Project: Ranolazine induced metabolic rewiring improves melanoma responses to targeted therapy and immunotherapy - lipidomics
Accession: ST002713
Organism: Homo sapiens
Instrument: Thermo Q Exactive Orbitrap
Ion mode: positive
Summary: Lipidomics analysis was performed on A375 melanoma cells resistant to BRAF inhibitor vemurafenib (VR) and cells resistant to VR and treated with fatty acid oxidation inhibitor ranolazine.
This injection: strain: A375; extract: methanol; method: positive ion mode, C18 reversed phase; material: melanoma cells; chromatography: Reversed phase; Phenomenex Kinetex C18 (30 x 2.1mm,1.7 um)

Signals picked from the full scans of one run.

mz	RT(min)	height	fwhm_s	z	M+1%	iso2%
435.420	2.38	6.7e4	9	-	-	-
346.223	2.38	5.7e4	9	-	-	-
348.202	2.38	5.5e4	43	-	-	-
219.091	2.38	5.2e4	9	-	-	-
222.149	2.38	5.0e4	10	-	-	-
332.207	2.38	4.8e4	19	-	-	-
387.347	2.40	3.8e5	5	-	-	-
369.337	2.40	3.1e5	5	-	-	-
523.471	2.40	2.8e5	9	1	32	-
900.561	2.40	2.0e5	8	-	-	-
623.504	2.40	1.9e5	6	1	46	-
573.488	2.40	1.3e5	10	-	-	-
551.320	2.40	5.1e4	11	-	-	-
859.533	2.42	3.8e5	5	1	61	-
808.512	2.42	2.8e5	6	1	54	-
857.515	2.42	2.1e5	5	-	-	-
661.528	2.42	1.5e5	8	-	-	-
446.311	2.42	5.8e4	14	-	-	-
139.095	2.42	5.0e4	30	-	-	-
834.528	2.44	3.4e5	5	-	-	-
339.290	2.44	2.2e5	14	1	26	-
649.520	2.44	1.0e5	8	-	-	-
228.232	2.44	4.7e4	8	-	-	-
861.548	2.46	2.9e5	5	1	51	-
669.448	2.46	1.8e5	4	-	-	-
883.532	2.46	1.3e5	9	-	-	-
132.133	2.46	4.4e4	6	-	-	-
387.249	2.46	4.2e4	5	-	-	-
890.576	2.48	3.8e5	10	1	48	-
419.316	2.48	3.2e5	11	1	27	-
928.591	2.48	3.0e5	11	1	60	-
822.528	2.48	2.1e5	5	-	-	-
657.235	2.48	1.9e5	6	-	-	-
717.554	2.48	1.9e5	4	-	-	-
874.547	2.48	8.8e4	11	-	-	-
139.123	2.48	7.3e4	30	-	-	-
401.265	2.48	4.6e4	17	-	-	-
824.544	2.50	2.2e5	6	-	-	-
916.592	2.50	1.8e5	8	-	-	-
639.535	2.50	1.6e5	5	-	-	-
